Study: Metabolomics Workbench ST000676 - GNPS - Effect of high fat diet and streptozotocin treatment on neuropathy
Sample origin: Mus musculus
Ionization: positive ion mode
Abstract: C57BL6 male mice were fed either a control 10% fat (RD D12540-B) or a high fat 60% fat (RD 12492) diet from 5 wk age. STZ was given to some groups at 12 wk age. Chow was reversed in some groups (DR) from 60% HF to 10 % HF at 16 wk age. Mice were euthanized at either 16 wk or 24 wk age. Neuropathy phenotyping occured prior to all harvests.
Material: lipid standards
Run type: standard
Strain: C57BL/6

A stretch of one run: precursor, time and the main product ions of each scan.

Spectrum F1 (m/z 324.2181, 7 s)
115.080: 0.01
121.028: 0.03
149.021: 1.00
178.891: 0.01
201.044: 0.01
205.083: 0.38
279.089: 0.07
279.106: 0.01
279.155: 0.89
307.158: 0.01
307.189: 0.02
307.213: 0.01

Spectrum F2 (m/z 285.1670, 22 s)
59.063: 0.04
88.111: 0.01
116.954: 0.01
119.085: 0.02
120.985: 0.01
135.001: 0.06
139.107: 0.01
142.084: 0.01
155.029: 0.09
162.094: 0.01
165.087: 0.01
173.043: 0.03
181.013: 0.01
203.064: 0.03
211.094: 0.01
225.071: 0.01
225.095: 0.01
229.102: 0.09
239.107: 0.01
243.071: 0.01
249.182: 0.07
267.078: 0.01
267.116: 0.04
267.128: 0.01
267.147: 0.02
267.168: 0.04
267.191: 0.05
268.109: 0.01
268.129: 0.01
268.143: 0.04
268.161: 0.01
268.199: 0.01
285.165: 1.00

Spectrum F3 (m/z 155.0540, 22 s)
69.962: 0.06
71.940: 0.07
71.947: 0.01
113.951: 0.26
138.019: 0.05
155.051: 1.00

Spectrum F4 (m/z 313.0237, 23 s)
62.984: 0.04
77.000: 0.02
80.947: 0.03
80.951: 0.04
87.982: 0.01
88.980: 0.32
91.057: 0.20
104.995: 0.07
105.028: 0.25
123.044: 0.02
144.991: 0.01
148.998: 0.05
149.022: 0.34
181.087: 0.02
187.032: 0.17
205.089: 0.10
223.115: 0.02
226.987: 0.27
230.934: 0.02
231.060: 0.11
231.091: 0.13
231.121: 0.05
244.954: 0.13
246.946: 0.02
252.984: 1.00
253.120: 0.02
269.034: 0.67
277.164: 0.02
296.201: 0.02
313.021: 0.26

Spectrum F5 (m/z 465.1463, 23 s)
104.992: 0.06
186.994: 0.16
268.996: 0.01
300.192: 0.01
301.011: 0.01
301.140: 1.00
383.157: 0.02
465.145: 0.15

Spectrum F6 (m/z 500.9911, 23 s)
90.978: 0.01
104.992: 0.13
128.958: 0.02
172.978: 0.06
173.080: 0.01
186.994: 0.50
253.042: 0.01
254.981: 0.34
255.049: 0.01
255.063: 0.02
268.998: 0.85
292.961: 0.01
336.988: 0.10
337.012: 0.01
337.067: 0.02
344.988: 0.01
351.000: 0.09
358.995: 0.02
418.989: 0.45
419.065: 0.02
419.150: 0.02
433.002: 0.24
440.979: 0.01
499.383: 0.02
500.988: 1.00

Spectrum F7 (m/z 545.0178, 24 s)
104.992: 0.02
135.002: 0.29
186.995: 0.06
217.003: 0.04
217.016: 0.02
217.081: 0.05
231.061: 0.02
246.951: 0.02
267.153: 0.02
268.999: 0.14
269.041: 0.03
299.009: 0.83
299.084: 0.04
320.935: 0.02
320.989: 0.02
351.007: 0.02
381.014: 0.09
381.041: 0.01
381.082: 0.08
381.120: 0.02
402.921: 0.03
402.987: 0.03
433.007: 0.04
463.017: 0.36
463.070: 0.03
463.126: 0.02
484.922: 0.01
484.949: 0.01
484.983: 0.02
485.015: 0.01
492.977: 0.02
501.059: 0.05
514.988: 0.02
515.015: 0.03
543.283: 0.03
545.021: 1.00

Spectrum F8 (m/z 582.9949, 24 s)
90.976: 0.01
104.994: 0.09
172.982: 0.08
186.994: 0.47
254.980: 0.34
255.065: 0.01
268.999: 1.00
292.947: 0.04
336.980: 0.03
337.077: 0.02
351.002: 0.06
404.982: 0.01
418.919: 0.04
418.988: 0.44
433.000: 0.46
500.991: 0.44
504.902: 0.02
515.007: 0.23
522.908: 0.02
522.955: 0.02
522.992: 0.04
560.997: 0.02
582.989: 0.90

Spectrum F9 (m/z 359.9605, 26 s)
104.994: 0.35
105.034: 0.03
128.951: 0.06
163.074: 0.39
186.994: 0.29
218.077: 0.08
218.095: 0.12
247.002: 0.12
247.098: 0.16
277.956: 0.90
277.987: 0.35
278.102: 0.13
301.142: 0.91
302.153: 0.63
306.993: 0.18
359.960: 1.00

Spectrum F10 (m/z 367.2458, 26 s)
88.083: 0.01
88.113: 0.31
89.114: 0.11
120.960: 0.02
120.983: 0.04
123.048: 0.01
135.004: 0.06
186.996: 0.02
202.965: 0.04
203.062: 0.06
205.091: 0.01
226.995: 0.01
241.118: 0.02
269.000: 0.07
284.974: 0.20
285.025: 0.02
285.103: 0.04
285.136: 0.09
299.008: 0.03
307.012: 0.02
307.059: 0.02
307.145: 0.04
322.313: 0.03
332.172: 0.01
350.239: 0.02
367.248: 1.00

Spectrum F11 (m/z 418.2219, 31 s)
85.029: 0.01
88.111: 0.02
105.068: 0.11
105.075: 0.05
111.044: 0.01
119.055: 0.01
121.063: 0.13
123.120: 0.02
128.948: 0.02
147.066: 0.02
203.178: 0.01
261.042: 0.02
267.121: 0.11
291.904: 0.02
355.869: 0.01
387.175: 0.52
401.172: 0.07
401.211: 0.03
401.251: 0.03
418.223: 1.00

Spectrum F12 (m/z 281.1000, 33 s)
57.075: 0.05
65.041: 0.03
66.043: 0.02
119.050: 0.04
119.060: 0.01
121.027: 0.04
122.036: 0.04
123.032: 0.06
135.077: 0.01
135.087: 0.01
149.024: 0.59
150.025: 0.77
151.028: 1.00
158.992: 0.02
161.098: 0.02
171.069: 0.01
203.054: 0.03
205.085: 0.09
206.086: 0.15
207.092: 0.26

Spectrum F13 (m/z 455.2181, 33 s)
69.046: 1.00
342.168: 0.10
387.176: 0.35
437.010: 0.23

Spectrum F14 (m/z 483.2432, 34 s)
69.046: 0.14
96.044: 0.09
97.079: 1.00
415.217: 0.31

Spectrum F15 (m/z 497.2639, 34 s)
111.057: 0.02
111.092: 1.00
377.119: 0.01
377.137: 0.02
387.171: 0.01
409.152: 0.04
437.193: 0.12
437.214: 0.03
497.264: 0.51

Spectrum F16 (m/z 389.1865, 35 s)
57.037: 0.01
61.028: 0.01
69.036: 0.01
77.041: 0.01
93.067: 0.02
94.075: 0.01
105.071: 0.46
106.073: 0.26
107.076: 0.05
111.044: 0.01
111.094: 0.05
119.051: 0.04
121.064: 0.07
122.069: 0.05
127.043: 0.01
129.055: 0.05
147.064: 0.02
148.068: 0.02
266.914: 0.01
267.110: 0.02
268.122: 0.02
269.130: 0.02
345.029: 0.06
371.188: 0.02
372.317: 0.02
389.184: 1.00

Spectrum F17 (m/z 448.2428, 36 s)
59.063: 0.08
60.061: 0.01
60.064: 0.01
60.071: 0.01
62.062: 0.01
105.073: 0.06
121.063: 0.03
122.067: 0.01
133.066: 0.05
140.147: 0.01
165.066: 0.01
191.079: 0.01
191.101: 0.02
267.127: 0.02
297.127: 0.02
297.138: 0.01
387.178: 0.14
389.192: 0.03
413.169: 0.02
413.181: 0.01
431.194: 0.11
431.215: 0.08
448.245: 1.00

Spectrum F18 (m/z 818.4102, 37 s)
105.070: 0.01
119.085: 0.08
135.080: 0.03
267.123: 0.02
281.135: 0.05
295.114: 0.01
387.179: 0.26
397.201: 0.01
404.205: 0.18
415.211: 1.00
432.237: 0.63
818.410: 0.45

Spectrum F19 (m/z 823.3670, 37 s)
409.161: 0.29
437.193: 1.00
823.362: 0.44

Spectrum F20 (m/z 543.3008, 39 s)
87.057: 0.13
129.103: 0.41
265.143: 0.05
437.192: 1.00
499.175: 0.07
508.251: 0.07

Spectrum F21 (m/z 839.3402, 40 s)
425.133: 0.30
425.257: 0.01
437.198: 0.01
453.165: 1.00
839.339: 0.10

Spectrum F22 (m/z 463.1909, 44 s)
59.063: 0.17
119.085: 0.07
120.090: 0.08
121.091: 0.01
121.096: 0.01
135.081: 0.01
136.083: 0.02
137.086: 0.01
282.145: 0.01
283.136: 0.01
301.139: 0.03
302.139: 0.01
338.881: 0.01
340.904: 0.02
341.011: 0.01
342.009: 0.02
342.030: 0.01
343.135: 0.01
358.921: 0.01
360.979: 0.02
380.920: 0.01
380.957: 0.03
381.253: 0.03
399.208: 0.01
402.924: 0.01
403.184: 0.01
417.213: 0.06
418.220: 0.24
418.857: 0.02
428.224: 0.01
430.072: 0.02
430.095: 0.03
444.823: 0.01
446.132: 0.01
446.245: 0.01
463.197: 1.00

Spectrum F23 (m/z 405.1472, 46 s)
69.037: 0.02
93.073: 0.02
103.062: 0.02
105.070: 0.38
106.073: 0.10
111.046: 0.02
120.058: 0.03
121.067: 0.16
122.069: 0.09
129.054: 0.06
147.060: 0.02
147.070: 0.01
194.923: 0.06
221.020: 0.02
238.902: 0.02
238.918: 0.02
256.957: 0.03
267.126: 0.06
268.128: 0.16
281.103: 0.03
282.099: 0.02
282.912: 0.05
300.899: 0.03
301.146: 0.03
345.148: 0.01
370.168: 0.06
370.230: 0.02
387.182: 0.05
388.185: 1.00
405.151: 0.39

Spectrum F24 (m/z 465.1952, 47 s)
59.063: 0.19
104.989: 0.02
139.115: 0.01
186.999: 0.06
207.093: 0.01
282.899: 0.03
298.851: 0.07
300.186: 0.03
301.137: 0.22
301.155: 0.13
343.221: 0.02
360.964: 0.08
361.048: 0.03
385.281: 0.01
385.301: 0.03
402.871: 0.05
404.874: 0.05
404.983: 0.04
405.143: 0.11
421.006: 0.09
430.095: 0.06
430.241: 0.04
446.721: 0.05
446.937: 0.01
448.097: 0.03
465.202: 1.00

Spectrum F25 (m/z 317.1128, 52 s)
59.064: 0.02
86.097: 0.02
88.111: 0.01
98.974: 0.03
128.951: 0.02
130.089: 0.01
154.936: 0.01
214.946: 0.01
214.956: 0.01
254.213: 0.01
256.964: 0.30
257.188: 0.03
274.979: 0.01
282.257: 0.02
298.952: 0.01
300.177: 0.01
300.217: 0.01
300.260: 0.01
317.115: 1.00

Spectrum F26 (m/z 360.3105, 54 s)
77.040: 0.02
105.033: 0.21
109.105: 0.01
135.113: 0.02
163.075: 1.00
191.179: 0.06
214.951: 0.06
268.297: 0.01
300.183: 0.01
301.143: 0.37
302.160: 0.02
325.222: 0.03
343.105: 0.03
343.153: 0.22
343.263: 0.02
360.309: 0.68

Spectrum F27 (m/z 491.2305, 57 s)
59.063: 1.00
377.326: 0.05
430.953: 0.10
446.990: 0.05

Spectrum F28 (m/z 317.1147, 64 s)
57.074: 0.01
59.062: 0.01
86.096: 0.02
98.977: 0.04
128.954: 0.01
159.107: 0.01
174.878: 0.01
196.921: 0.02
196.949: 0.01
196.976: 0.02
210.990: 0.01
214.958: 0.01
215.967: 0.01
229.046: 0.01
238.883: 0.01
245.064: 0.01
256.845: 0.01
256.963: 0.27
257.934: 0.01
257.975: 0.01
258.251: 0.01
264.240: 0.01
281.254: 0.01
282.240: 0.03
282.258: 0.02
298.898: 0.02
299.220: 0.01
300.157: 0.01
300.270: 0.01
317.115: 1.00

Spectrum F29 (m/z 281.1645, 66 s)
57.070: 0.03
58.072: 0.01
65.040: 0.03
84.080: 0.01
93.034: 0.04
98.977: 0.03
100.971: 0.02
121.029: 0.02
122.029: 0.04
123.028: 0.06
149.023: 0.73
150.026: 0.97
151.028: 1.00
151.074: 0.02
161.004: 0.07
201.046: 0.02
202.050: 0.02
205.086: 0.10
206.081: 0.03
206.097: 0.05
206.108: 0.02
207.089: 0.23
219.014: 0.03
281.161: 0.33

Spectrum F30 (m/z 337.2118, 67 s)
59.063: 1.00
151.094: 0.02
157.013: 0.02
216.941: 0.03
220.965: 0.01
279.096: 0.08
337.211: 0.79

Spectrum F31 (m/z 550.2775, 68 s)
119.050: 0.20
119.083: 0.12
119.092: 0.04
129.054: 0.10
265.102: 0.29
385.158: 0.11
399.166: 0.13
399.184: 0.36
505.190: 0.05
505.220: 0.22
533.259: 0.34
550.286: 1.00

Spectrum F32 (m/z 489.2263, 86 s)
59.066: 0.02
81.032: 0.02
105.069: 0.27
119.046: 0.04
119.053: 0.02
121.063: 0.01
131.084: 0.01
209.131: 0.01
211.060: 0.02
211.078: 0.01
249.104: 0.04
249.119: 0.03
263.083: 0.01
265.105: 0.02
293.103: 0.03
296.959: 0.02
301.137: 0.01
317.105: 0.02
325.019: 0.01
340.944: 0.01
362.963: 0.02
369.169: 0.16
383.138: 0.01
385.883: 0.02
392.339: 0.06
409.360: 0.02
426.860: 0.05
426.885: 0.03
426.978: 0.01
428.955: 0.02
429.018: 0.04
429.104: 0.01
429.249: 0.10
444.971: 0.03
472.275: 0.02
489.228: 1.00

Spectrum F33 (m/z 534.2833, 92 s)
105.072: 0.07
111.048: 0.01
119.048: 0.03
121.065: 0.01
129.060: 0.01
163.076: 0.01
173.091: 0.01
207.997: 0.01
249.112: 0.08
256.966: 0.01
293.094: 0.02
369.170: 0.14
383.157: 0.05
429.855: 0.01
430.821: 0.01
447.257: 0.01
474.045: 0.02
489.188: 0.01
489.226: 0.36
489.886: 0.01
490.030: 0.01
534.282: 1.00

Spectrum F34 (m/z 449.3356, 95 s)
59.062: 0.39
128.953: 0.01
171.148: 0.07
171.157: 0.01
268.965: 0.01
430.922: 0.01
430.954: 0.05
432.236: 0.03
449.339: 1.00

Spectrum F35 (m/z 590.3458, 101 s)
88.074: 0.01
88.112: 0.18
133.084: 0.02
177.111: 0.01
185.084: 0.01
247.199: 0.01
291.237: 0.02
427.308: 0.02
441.333: 0.02
447.262: 0.02
486.199: 0.01
493.397: 0.01
493.414: 0.01
503.233: 0.01
503.248: 0.01
510.412: 0.01
510.442: 0.03
527.863: 0.01
530.174: 0.02
530.202: 0.01
530.229: 0.01
573.391: 0.06
573.419: 0.01
573.443: 0.01
590.348: 1.00

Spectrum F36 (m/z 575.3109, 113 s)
59.063: 0.07
149.024: 0.07
150.024: 0.01
205.086: 0.05
206.089: 0.03
279.160: 0.13
280.165: 0.13
297.225: 0.01
452.979: 0.01
515.254: 0.01
517.373: 0.01
573.474: 0.01
575.311: 1.00

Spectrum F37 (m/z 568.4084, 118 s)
104.107: 0.02
184.073: 0.12
492.343: 0.06
510.354: 1.00
568.408: 0.16

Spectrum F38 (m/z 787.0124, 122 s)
104.109: 0.02
473.263: 0.18
532.335: 1.00
533.340: 0.03
787.008: 0.28

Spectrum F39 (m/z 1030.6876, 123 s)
104.109: 0.01
510.355: 0.05
524.365: 0.01
532.337: 0.03
776.024: 0.01
1019.698: 0.27
1020.685: 0.01
1020.735: 0.01
1030.679: 1.00

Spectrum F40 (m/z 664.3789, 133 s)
105.069: 0.05
107.050: 0.03
119.050: 0.02
253.124: 0.01
259.186: 0.01
260.174: 0.02
265.105: 0.04
295.118: 0.11
363.157: 0.01
399.169: 0.02
471.237: 0.07
503.154: 0.02
517.219: 0.12
517.259: 0.02
527.287: 0.05
527.308: 0.03
535.234: 0.25
548.316: 0.01
573.277: 0.04
591.288: 0.07
604.096: 0.03
619.862: 0.02
633.092: 0.02
647.359: 1.00
647.398: 0.11
664.384: 0.94
